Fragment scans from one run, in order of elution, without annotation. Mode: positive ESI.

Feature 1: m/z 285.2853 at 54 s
- MAJOR [>25%]: 93.0665, 97.0634, 101.0593, 103.0769, 117.0893, 121.1067, 135.1137, 139.1146, 143.1177, 145.1202, 149.1295, 159.1365, 173.1512, 187.1648, 201.1853, 202.1779, 213.9809, 219.1928, 223.9029, 226.9596, 229.2176, 244.2413, 247.2389, 256.9554, 261.9028, 266.2590, 275.2607
- MODERATE [5-25%]: 215.1983

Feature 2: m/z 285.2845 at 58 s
- MAJOR [>25%]: 95.0854, 103.0748, 111.1198, 117.0918, 121.1019, 125.0944, 135.1164, 139.1039, 149.1316, 150.1397, 151.1597, 152.9002, 153.1300, 159.1388, 163.1465, 173.1543, 181.1646, 187.1685, 201.1831, 205.1884, 209.1861, 223.2133, 229.2194, 246.9332, 248.2495, 265.2564, 268.9932, 283.1169

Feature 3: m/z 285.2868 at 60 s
- MAJOR [>25%]: 95.0863, 97.0986, 111.1164, 117.0874, 121.0963, 123.1157, 125.0991, 131.1048, 139.1169, 145.1177, 153.1351, 154.1293, 157.1229, 163.1471, 168.1429, 172.1469, 181.1580, 191.1673, 194.1847, 201.1838, 209.1914, 215.1991, 216.1968, 226.9536, 229.2116, 247.2404, 248.2390, 283.1503

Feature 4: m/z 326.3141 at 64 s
- MAJOR [>25%]: 285.2773, 303.2883
- MODERATE [5-25%]: 95.0815, 97.0614, 97.1005, 101.0563, 105.0706, 109.1011, 123.1194, 125.1327, 143.1129, 155.1752, 177.1600, 181.1615, 182.1242, 185.1525, 195.1862, 201.1854, 226.8428, 237.8795, 248.2377, 249.2558, 265.2499, 267.2693, 286.2769, 288.2852, 304.9799, 307.3036

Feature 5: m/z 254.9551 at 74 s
- MAJOR [>25%]: 89.0598, 97.1002, 107.0897, 113.1329, 131.1081, 135.1168, 151.0156, 165.1658, 182.9006, 183.9049, 193.1915, 219.1567, 219.2140, 223.1005, 237.2177, 253.1010, 254.9527

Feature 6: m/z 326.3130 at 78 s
- MAJOR [>25%]: 285.2773
- MODERATE [5-25%]: 109.0994, 111.1160, 117.0878, 123.1171, 133.1027, 151.1424, 159.1378, 195.1749, 265.2528, 267.2686, 286.2818, 287.2842, 303.2882, 304.2914
- MINOR [<5%]: 95.0892, 98.1070, 103.0724, 128.0594, 135.0110, 185.1956, 187.1678, 189.0383, 191.1627, 201.1875, 203.1059, 213.1903, 268.2705

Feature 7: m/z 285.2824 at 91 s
- MAJOR [>25%]: 89.0578, 103.0758, 109.0991, 111.0803, 111.1202, 111.9159, 115.0722, 117.0898, 125.0949, 127.1478, 135.1149, 139.1074, 145.1193, 149.1248, 154.1267, 163.1506, 164.1539, 177.1607, 191.1862, 200.0601, 201.1817, 205.1994, 210.1918, 215.1978, 234.2137, 243.2242, 247.2386, 261.2400

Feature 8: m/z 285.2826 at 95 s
- MAJOR [>25%]: 89.0588, 103.0758, 109.1046, 111.0837, 112.1222, 115.0931, 117.0941, 121.0995, 123.1188, 135.1174, 139.1126, 139.1498, 143.1391, 149.1377, 153.1271, 157.0258, 171.1467, 173.1511, 187.1659, 191.1805, 195.1752, 215.2015, 242.0278, 243.2280, 245.0405, 247.2388, 249.2505, 265.2598

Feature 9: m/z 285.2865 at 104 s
- MAJOR [>25%]: 89.0598, 95.0847, 97.0665, 103.0764, 107.0835, 111.0809, 114.1374, 117.0923, 123.1158, 125.0953, 140.1483, 145.1225, 149.1291, 150.1397, 159.1338, 165.1606, 167.1350, 177.1600, 181.1619, 187.1652, 195.1723, 201.1840, 209.1953, 215.2004, 244.9346, 261.2498, 265.2596, 273.9099

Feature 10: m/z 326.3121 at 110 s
- MAJOR [>25%]: 285.2783, 286.2841, 303.2883
- MODERATE [5-25%]: 103.0733, 123.1197, 137.1349, 149.1332, 201.1817, 267.2640, 304.2916
- MINOR [<5%]: 95.0840, 109.1010, 117.0896, 124.1237, 139.1521, 156.0060, 163.1442, 181.1574, 193.1969, 202.1891, 205.1797, 215.1993, 229.2159, 249.2613, 265.2467, 268.2753, 303.3571, 317.3043

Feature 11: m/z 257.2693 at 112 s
- MAJOR [>25%]: 97.1054, 103.0768, 109.1029, 111.1141, 115.0740, 129.0920, 131.1080, 135.1141, 139.1082, 187.1688, 193.1583, 195.9121, 199.1644, 205.1741, 209.0424, 209.1919, 213.1848, 213.9228, 219.1942, 227.0375, 235.9608, 237.1411, 238.1372, 238.2292, 241.0268

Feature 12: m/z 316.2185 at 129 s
- MAJOR [>25%]: 171.0991
- MODERATE [5-25%]: 102.0909, 130.9328, 149.0589, 175.1256, 200.9444
- MINOR [<5%]: 123.1137

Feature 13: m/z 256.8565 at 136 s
- MAJOR [>25%]: 102.0905, 103.0729, 119.0902, 128.1068, 129.0921, 135.0020, 139.1147, 173.1240, 177.9124, 184.1638, 193.1361, 199.9424, 215.2055, 235.1797, 236.9361, 244.9659, 247.0771, 255.2659
- MODERATE [5-25%]: 202.1099

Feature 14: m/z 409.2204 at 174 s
- MAJOR [>25%]: 247.0839, 265.0965
- MODERATE [5-25%]: 111.0122, 113.0278, 129.0209, 131.0366, 149.0450, 157.0542, 175.0611, 219.0900, 248.0858, 363.2032
- MINOR [<5%]: 94.9671, 111.1160, 147.0292, 185.1149, 201.0803, 210.8830, 211.0833, 221.0854, 246.1244, 250.0859, 259.0636, 266.0981, 269.0875, 330.0451, 333.0254, 363.1452

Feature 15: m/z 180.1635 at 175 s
- MAJOR [>25%]: 107.0697, 126.0423, 154.0742, 163.1326
- MODERATE [5-25%]: 101.0959, 108.0739, 119.0532, 128.0602, 129.0182, 131.0395, 132.0661, 141.0643, 145.0181, 145.1212, 147.0290, 153.0667, 157.0542, 163.0258, 164.1369, 175.0640
- MINOR [<5%]: 104.0289, 110.0512, 113.9632, 125.0333, 127.0377, 141.9307, 165.1340, 169.1006

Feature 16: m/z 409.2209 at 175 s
- MAJOR [>25%]: 247.0842, 265.0941
- MODERATE [5-25%]: 113.0264, 115.0247, 127.0073, 129.0172, 131.0355, 149.0479, 161.0143, 167.0540, 175.0613, 185.1107, 193.0728, 201.0761, 219.0907, 247.1235, 248.0861, 363.2047, 364.1934
- MINOR [<5%]: 132.0386, 165.0447

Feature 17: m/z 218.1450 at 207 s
- MAJOR [>25%]: 201.1121
- MODERATE [5-25%]: 101.0593, 105.0320, 111.0422, 129.0556, 137.0611, 159.9694, 160.9836, 183.1008, 187.0620, 194.9848, 202.1169, 218.1454
- MINOR [<5%]: 76.0615, 99.0439, 124.0042, 133.9875, 144.0779, 155.1109, 165.0889, 173.1319, 176.9723, 180.0136, 194.9480, 208.0778, 210.0930, 212.9644

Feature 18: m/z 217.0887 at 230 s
- MAJOR [>25%]: 105.0346, 151.9356, 174.0066, 174.1257, 177.0939, 201.1119, 215.0175

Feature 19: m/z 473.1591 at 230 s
- MAJOR [>25%]: 279.0526, 297.0636
- MODERATE [5-25%]: 116.9988, 160.9893, 161.9924, 179.0008, 183.0027, 197.0126, 215.0241, 225.0080, 239.1200, 255.0214, 280.0558, 298.0681, 299.0708, 301.0417, 315.0782, 317.0771, 373.0858, 427.1400, 473.1544
- MINOR [<5%]: 105.0339, 126.9886, 201.0262, 228.0212, 340.8500, 354.0536, 357.1016

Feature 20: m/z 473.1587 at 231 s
- MAJOR [>25%]: 279.0528, 297.0634
- MODERATE [5-25%]: 105.0308, 148.0204, 160.9870, 178.9980, 195.1055, 197.0125, 198.0183, 215.0180, 233.0379, 234.0527, 280.0568, 288.0523, 298.0647, 299.0622, 299.1094, 301.0552, 315.0791, 322.0766, 329.0754, 339.1049, 357.0863, 362.1005, 384.2159, 443.0225, 471.3695
- MINOR [<5%]: 116.9970

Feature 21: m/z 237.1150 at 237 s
- MAJOR [>25%]: 97.9921, 105.0329, 114.9397, 121.1012, 137.9610, 153.9296, 175.0257, 218.1189

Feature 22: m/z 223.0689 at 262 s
- MAJOR [>25%]: 151.0205, 164.9884, 190.9970, 207.0334, 208.0312, 209.0080
- MODERATE [5-25%]: 123.0431, 133.0135, 170.0354, 179.0014, 196.9680

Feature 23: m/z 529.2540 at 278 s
- MAJOR [>25%]: 151.0081, 337.1024, 441.1494, 519.0179, 527.2809

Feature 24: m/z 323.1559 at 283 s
- MAJOR [>25%]: 105.0336, 177.0909, 178.0943
- MODERATE [5-25%]: 106.0349, 123.0424, 179.0626, 201.1114, 217.0648, 245.8943, 279.0407, 285.2804, 299.0892, 321.0112
- MINOR [<5%]: 265.2542

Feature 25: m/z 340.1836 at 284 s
- MAJOR [>25%]: 105.0345, 177.0897
- MODERATE [5-25%]: 178.0927, 195.1023, 201.1098, 338.1058
- MINOR [<5%]: 106.0343, 123.0409, 124.0486, 176.8454, 196.1008, 278.1050, 297.0606, 310.8938, 315.0794

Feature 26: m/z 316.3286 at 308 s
- MAJOR [>25%]: 89.0785, 106.0879, 149.0613, 160.9690, 194.1625, 239.1967, 265.0782, 278.8278, 306.0954, 312.1109

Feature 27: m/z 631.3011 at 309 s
- MAJOR [>25%]: 437.1944, 438.1979
- MODERATE [5-25%]: 101.0624, 196.0122, 197.0546, 230.9820, 250.9234, 273.0290, 359.1635, 359.6649, 360.1514, 407.3964, 426.1920, 427.1900, 437.0799, 439.2018, 571.0490
- MINOR [<5%]: 601.3088

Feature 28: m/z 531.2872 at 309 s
- MAJOR [>25%]: 119.0863, 133.0640, 263.1267
- MODERATE [5-25%]: 104.0583, 105.0666, 107.0834, 111.0450, 120.0867, 133.1007, 134.1049, 135.0755, 157.0434, 199.1084, 235.1555, 236.1534, 243.1006, 247.0990, 261.1124, 264.1320, 265.9824, 269.0945, 295.0354, 356.1968, 368.1603, 397.1987, 399.1916, 434.1958, 436.1909

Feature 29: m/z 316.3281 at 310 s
- MAJOR [>25%]: 105.0319, 149.0600, 193.0836, 207.2639, 220.0816, 229.0881, 249.0182, 255.2657, 257.0668, 279.2329
- MODERATE [5-25%]: 106.0841

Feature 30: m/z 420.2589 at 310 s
- MAJOR [>25%]: 401.2165
- MODERATE [5-25%]: 111.0431, 402.2200, 403.2210
- MINOR [<5%]: 101.0589, 201.1115, 273.1687

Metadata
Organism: Homo sapiens
Instrument: maXis
Study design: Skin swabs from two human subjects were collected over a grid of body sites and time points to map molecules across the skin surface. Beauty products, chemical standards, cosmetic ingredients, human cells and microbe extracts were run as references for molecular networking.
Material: skin swab
Title: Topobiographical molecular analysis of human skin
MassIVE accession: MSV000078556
